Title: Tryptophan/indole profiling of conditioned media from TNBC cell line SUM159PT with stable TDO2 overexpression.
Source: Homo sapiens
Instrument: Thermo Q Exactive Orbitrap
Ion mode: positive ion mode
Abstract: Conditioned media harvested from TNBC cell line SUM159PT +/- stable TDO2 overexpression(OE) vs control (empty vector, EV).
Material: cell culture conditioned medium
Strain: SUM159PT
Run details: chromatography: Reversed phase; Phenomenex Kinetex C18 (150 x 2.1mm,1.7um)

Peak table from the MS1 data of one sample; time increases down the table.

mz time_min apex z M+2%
100.011 0.86 3.3e4 - -
108.517 0.86 3.1e4 - -
224.011 0.86 2.9e4 - -
153.948 0.86 1.8e4 - -
268.103 0.87 1.2e5 - -
106.050 0.87 9.3e4 - -
324.059 0.87 8.7e4 - -
130.602 0.87 8.3e4 - -
128.019 0.87 8.0e4 - -
127.075 0.87 4.6e4 - -
122.019 0.87 4.3e4 - -
81.070 0.87 4.1e4 - -
84.960 0.87 4.0e4 - -
180.990 0.87 3.6e4 - -
255.231 0.87 3.4e4 - -
110.009 0.87 3.0e4 - -
111.055 0.87 2.7e4 - -
91.050 0.87 2.6e4 - -
183.989 0.87 2.4e4 - -
87.080 0.87 2.2e4 - -
139.963 0.87 2.2e4 - -
127.112 0.87 1.8e4 - -
79.520 0.87 1.8e4 - -
156.102 0.87 6.1e5 - -
146.092 0.87 3.5e5 - -
214.014 0.87 3.2e5 - -
248.113 0.87 2.8e5 - -
140.068 0.87 1.2e5 - -
224.623 0.88 4.7e5 - -
267.058 0.88 2.3e5 - -
135.003 0.88 2.2e5 - -
209.055 0.88 2.0e5 - -
230.113 0.88 6.1e5 - -
288.202 0.88 5.9e5 - -
307.083 0.88 5.5e5 - -
286.139 0.88 5.4e5 - -
144.605 0.88 5.4e5 - -
129.018 0.88 5.4e5 - -
322.076 0.88 5.0e5 - -
203.139 0.88 4.7e5 - -
86.096 0.88 4.6e5 - -
206.048 0.88 4.6e5 - -
158.045 0.88 4.6e5 - -
282.119 0.88 4.3e5 - -
226.118 0.88 4.3e5 - -
158.154 0.88 3.9e5 - -
231.631 0.88 3.6e5 - -
375.223 0.88 3.5e5 - -
175.024 0.88 3.4e5 - -
233.113 0.88 3.4e5 - -
214.634 0.88 3.4e5 - -
230.102 0.88 3.2e5 - -
448.239 0.88 3.0e5 - -
144.102 0.88 2.9e5 - -
299.155 0.88 2.8e5 - -
250.134 0.88 2.8e5 - -
212.004 0.88 2.8e5 - -
113.034 0.88 2.7e5 - -
221.059 0.88 2.5e5 - -
274.091 0.88 2.3e5 - -
146.042 0.88 2.3e5 - -
220.118 0.88 2.2e5 - -
70.065 0.88 2.1e5 - -
237.090 0.88 2.0e5 - -
74.096 0.88 2.0e5 - -
103.050 0.88 2.0e5 - -
299.406 0.88 1.9e5 - -
346.124 0.88 1.8e5 - -
162.112 0.88 1.7e5 - -
106.023 0.88 1.6e5 - -
273.107 0.88 1.6e5 - -
178.086 0.88 1.6e5 - -
130.526 0.88 1.5e5 - -
308.090 0.88 1.5e5 - -
85.028 0.88 1.5e5 - -
213.087 0.88 1.4e5 - -
124.039 0.88 1.4e5 - -
202.118 0.88 1.4e5 - -
334.124 0.88 1.3e5 - -
172.133 0.88 1.3e5 - -
144.065 0.88 1.3e5 - -
201.123 0.88 1.2e5 - -
319.090 0.88 1.2e5 - -
475.051 0.88 1.2e5 - -
113.021 0.88 1.1e5 - -
187.623 0.88 9.2e4 - -
125.529 0.88 9.1e4 - -
168.102 0.88 9.0e4 - -
253.079 0.88 8.8e4 - -
287.979 0.88 8.6e4 - -
238.129 0.88 6.6e4 - -
116.107 0.88 5.9e4 - -
333.176 0.89 6.1e5 - -
229.154 0.89 5.8e5 - -
213.123 0.89 5.6e5 - -
344.133 0.89 5.2e5 - -
281.074 0.89 4.5e5 - -
158.092 0.89 3.9e5 - -
260.196 0.89 3.8e5 - -
188.115 0.89 3.5e5 - -
229.974 0.89 3.4e5 - -
311.123 0.89 3.2e5 - -
121.065 0.89 3.0e5 - -
202.180 0.89 2.5e5 - -
363.024 0.89 2.2e5 - -
245.149 0.89 1.9e5 - -
111.531 0.89 1.9e5 - -
112.050 0.89 1.9e5 - -
142.086 0.89 1.8e5 - -
354.029 0.89 1.8e5 - -
263.160 0.89 1.8e5 - -
160.108 0.89 1.7e5 - -
88.112 0.89 1.6e5 - -
100.023 0.89 1.5e5 - -
162.076 0.89 1.5e5 - -
208.154 0.89 1.4e5 - -
290.134 0.89 1.4e5 - -
114.055 0.89 1.3e5 - -
132.065 0.89 1.3e5 - -
193.058 0.89 1.2e5 - -
120.536 0.89 1.1e5 - -
235.119 0.89 1.1e5 - -
264.045 0.89 9.3e4 - -
128.071 0.89 8.9e4 - -
117.066 0.89 8.5e4 - -
290.044 0.89 8.4e4 - -
85.065 0.89 7.6e4 - -
233.982 0.90 5.5e5 - -
134.534 0.90 3.5e5 - -
115.028 0.90 3.4e5 - -
275.008 0.90 3.2e5 - -
91.054 0.90 2.8e5 - -
271.000 0.90 2.8e5 - -
95.049 0.90 2.5e5 - -
242.998 0.90 2.1e5 - -
183.078 0.90 1.9e5 - -
159.028 0.90 1.7e5 - -
334.975 0.90 1.5e5 - -
133.515 0.90 1.5e5 - -
318.998 0.90 1.4e5 - -
99.055 0.90 1.4e5 - -
334.071 0.90 1.3e5 - -
260.972 0.90 1.3e5 - -
335.977 0.90 1.2e5 - -
255.028 0.90 9.9e4 - -
190.082 0.90 9.5e4 - -
211.039 0.90 9.4e4 - -
126.537 0.90 8.5e4 - -
99.044 0.90 8.2e4 - -
188.023 0.90 8.0e4 - -
186.131 0.90 7.8e4 - -
195.062 0.90 7.7e4 - -
98.071 0.90 7.7e4 - -
295.060 0.90 7.1e4 - -
242.982 0.90 6.4e4 - -
223.039 0.90 6.3e4 - -
185.985 0.90 6.0e4 - -
73.065 0.90 5.8e4 - -
95.085 0.90 4.7e4 - -
200.040 0.90 4.6e4 - -
141.959 0.90 5.2e5 - -
135.003 0.90 2.4e5 - -
159.969 0.90 2.0e5 - -
174.034 0.90 1.5e5 - -
170.976 0.90 1.3e5 - -
156.024 0.90 1.3e5 - -
202.029 0.90 1.1e5 - -
103.520 0.90 1.1e5 - -
236.998 0.90 8.0e4 - -
138.066 0.91 3.6e5 - -
180.077 0.91 3.3e5 - -
174.124 0.91 2.8e5 - -
87.044 0.91 2.1e5 - -
257.149 0.91 1.4e5 - -
107.040 0.91 8.9e4 - -
84.960 0.91 4.4e4 - -
181.053 0.91 1.7e5 - -
334.160 0.91 1.2e5 - -
149.940 0.91 8.3e4 - -
245.629 0.92 3.8e5 - -
88.023 0.92 3.0e5 - -
205.064 0.92 1.8e5 - -
143.034 0.92 4.7e4 - -
127.075 0.92 3.9e4 - -
420.208 0.93 2.3e5 - -
311.123 0.93 1.5e5 - -
191.055 0.93 6.4e4 - -
120.024 0.93 2.9e5 - -
122.547 0.93 2.7e5 - -
139.050 0.93 2.2e5 - -
158.081 0.93 1.7e5 - -
261.112 0.93 1.3e5 - -
129.102 0.93 1.2e5 - -
391.164 0.93 6.8e4 - -
80.948 0.93 6.3e4 - -
198.074 0.93 4.7e4 - -
255.108 0.93 3.7e4 - -
129.052 0.93 2.0e4 - -
123.080 0.93 1.8e4 - -
170.093 0.94 2.7e5 - -
69.070 0.94 6.8e4 - -
176.092 0.94 3.1e4 - -
174.124 0.95 1.7e5 - -
194.117 0.95 7.8e4 - -
127.075 0.95 3.9e4 - -
184.980 0.95 3.4e4 - -
198.971 0.95 2.3e4 - -
101.023 0.96 5.7e5 - -
162.998 0.96 3.3e5 - -
262.037 0.96 3.1e5 1 -
198.007 0.96 2.1e5 - -
139.050 0.96 1.5e5 - -
213.979 0.96 1.4e5 - -
255.006 0.96 1.1e5 - -
275.007 0.96 9.9e4 - -
383.695 0.96 5.9e4 - -
207.008 0.96 5.4e4 - -
284.019 0.96 4.5e4 - -
181.009 0.96 4.1e4 - -
188.997 0.96 3.1e4 - -
133.975 0.96 1.7e4 - -
263.105 0.97 4.1e5 - -
104.071 0.97 2.4e5 - -
404.094 0.97 9.9e4 - -
100.050 0.97 4.3e4 - -
143.082 0.97 3.2e4 - -
101.528 0.97 2.5e4 - -
125.107 0.97 1.6e4 - -
294.154 0.97 6.1e5 1 -
261.144 0.97 2.9e5 - -
276.144 0.97 2.1e5 - -
110.522 0.97 1.2e5 - -
166.086 0.98 5.7e5 - -
201.087 0.98 4.3e5 - -
88.039 0.98 4.1e5 - -
368.192 0.98 2.0e5 - -
176.116 0.98 1.1e5 - -
124.039 0.98 5.0e4 - -
127.075 0.98 4.8e4 - -
130.097 0.98 4.5e4 - -
85.040 0.98 2.4e4 - -
185.153 0.98 2.1e4 - -
81.520 0.98 6.0e5 - -
172.956 0.98 3.0e5 - -
151.035 0.98 2.5e5 1 -
137.987 0.98 2.2e5 - -
425.211 0.98 1.7e5 - -
183.113 0.98 1.1e5 - -
154.047 0.98 9.0e4 - -
70.065 0.98 8.1e4 - -
149.953 0.98 7.5e4 - -
223.069 0.98 6.6e4 - -
158.092 0.98 6.2e4 - -
111.541 0.98 6.0e4 - -
343.208 0.98 5.6e4 - -
115.087 0.98 4.5e4 - -
113.107 0.98 4.5e4 - -
170.961 0.98 4.2e4 - -
114.971 0.98 4.0e4 - -
234.956 0.98 3.9e4 - -
110.009 0.98 3.7e4 - -
189.959 0.98 3.7e4 - -
135.080 0.98 3.4e4 - -
114.964 0.98 3.3e4 - -
139.112 0.98 3.2e4 - -
129.979 0.98 2.8e4 - -
90.008 0.98 2.6e4 - -
155.974 0.98 2.6e4 - -
157.086 0.98 2.5e4 - -
195.138 0.98 2.5e4 - -
116.082 0.98 2.4e4 - -
110.519 0.98 2.4e4 - -
193.930 0.98 2.4e4 - -
97.065 0.98 2.2e4 - -
137.096 0.98 2.1e4 - -
89.507 0.99 4.8e5 - -
151.061 0.99 1.6e5 - -
154.084 0.99 1.4e5 - -
115.964 0.99 1.1e5 - -
176.065 0.99 1.0e5 - -
477.103 0.99 8.5e4 - -
294.057 0.99 8.2e4 - -
87.093 0.99 8.1e4 - -
126.103 0.99 8.0e4 - -
94.545 0.99 7.5e4 - -
73.532 0.99 6.6e4 - -
125.071 0.99 5.0e4 - -
168.016 0.99 4.7e4 - -
138.995 0.99 4.6e4 - -
181.988 0.99 4.6e4 - -
100.087 0.99 4.2e4 - -
82.022 0.99 4.0e4 - -
115.039 0.99 4.0e4 - -
111.092 0.99 3.9e4 - -
218.984 0.99 3.7e4 - -
391.284 0.99 3.5e4 - -
156.984 0.99 3.4e4 - -
151.950 0.99 3.4e4 - -
91.024 0.99 3.1e4 - -
73.028 0.99 3.1e4 - -
181.122 0.99 2.8e4 - -
124.041 0.99 2.6e4 - -
116.972 0.99 2.6e4 - -
393.001 0.99 2.5e4 - -
112.087 0.99 2.5e4 - -
176.037 1.00 2.0e5 - -
279.159 1.00 1.8e5 - -
140.082 1.00 1.6e5 - -
308.206 1.00 1.3e5 - -
213.983 1.00 6.4e4 - -
212.103 1.00 4.8e4 - -
125.096 1.00 3.9e4 - -
128.118 1.00 3.5e4 - -
98.060 1.00 3.5e4 - -
96.961 1.00 2.7e4 - -
142.097 1.00 2.4e4 - -
182.962 1.00 2.1e4 - -
444.208 1.00 7.2e4 - -
122.071 1.00 2.5e4 - -
259.632 1.01 4.7e5 2 -
245.099 1.01 1.5e5 - -
435.724 1.01 3.4e4 - -
257.113 1.01 3.0e4 - -
174.112 1.01 1.6e4 - -
241.058 1.02 3.6e5 - -
222.052 1.02 3.2e5 - -
189.123 1.02 2.0e5 - -
110.522 1.02 1.8e5 - -
244.034 1.02 1.6e5 - -
265.085 1.02 1.2e5 - -
215.139 1.02 8.5e4 - -
100.033 1.03 6.6e4 - -
367.991 1.03 6.4e4 - -
233.149 1.03 3.7e5 - -
266.639 1.03 1.3e5 - -
254.161 1.03 1.1e5 - -
127.050 1.03 7.6e4 - -
193.131 1.03 7.1e4 - -
122.036 1.03 4.0e4 - -
272.171 1.03 3.1e4 - -
204.967 1.03 2.1e4 - -
97.028 1.03 1.8e4 - -
197.153 1.03 1.5e4 - -
303.145 1.04 2.6e5 - -
279.100 1.04 2.0e5 - -
219.079 1.04 6.2e4 - -
184.060 1.04 5.7e4 - -
302.641 1.04 5.1e4 - -
212.091 1.04 4.4e4 - -
128.082 1.04 1.4e4 - -
153.041 1.05 7.6e4 - -
172.097 1.05 2.2e4 - -
199.133 1.05 1.4e4 - -
168.063 1.06 5.9e5 - -
269.113 1.06 7.8e4 - -
249.053 1.06 5.2e4 - -
87.063 1.06 2.8e4 - -
203.139 1.06 5.6e5 - -
221.092 1.06 1.5e5 - -
281.165 1.06 1.4e5 - -
320.127 1.06 1.1e5 - -
112.519 1.06 1.5e4 - -
195.968 1.06 1.3e4 - -
151.096 1.07 4.1e5 - -
168.123 1.07 9.2e4 - -
187.058 1.07 6.9e4 - -
196.154 1.07 5.1e4 - -
192.051 1.07 1.4e4 - -
296.124 1.08 5.2e5 1 -
189.123 1.08 3.5e5 - -
245.149 1.08 1.8e5 - -
375.187 1.08 8.0e4 - -
354.078 1.08 6.6e4 - -
344.014 1.08 3.6e4 - -
135.101 1.08 1.9e4 - -
315.079 1.08 1.4e4 - -
159.149 1.08 1.1e5 - -
217.104 1.08 2.8e4 - -
355.015 1.08 1.2e4 - -
407.688 1.09 1.8e5 2 -
212.074 1.09 5.6e4 - -
310.021 1.09 2.8e4 - -
375.993 1.09 1.3e4 - -
346.009 1.10 5.1e5 - -
418.193 1.10 1.0e5 - -
298.114 1.10 8.2e4 - -
285.082 1.10 6.8e4 - -
116.053 1.10 3.1e4 - -
381.985 1.10 2.9e4 - -
354.011 1.10 1.3e5 - -
231.118 1.10 7.7e4 - -
155.070 1.10 1.8e4 - -
137.133 1.10 1.5e4 - -
90.008 1.11 1.4e4 - -
101.509 1.11 1.1e4 - -
160.076 1.12 6.3e5 1 -
144.066 1.12 2.0e5 - -
177.102 1.12 1.2e5 - -
509.872 1.12 3.2e4 3 -
253.118 1.12 1.1e5 - -
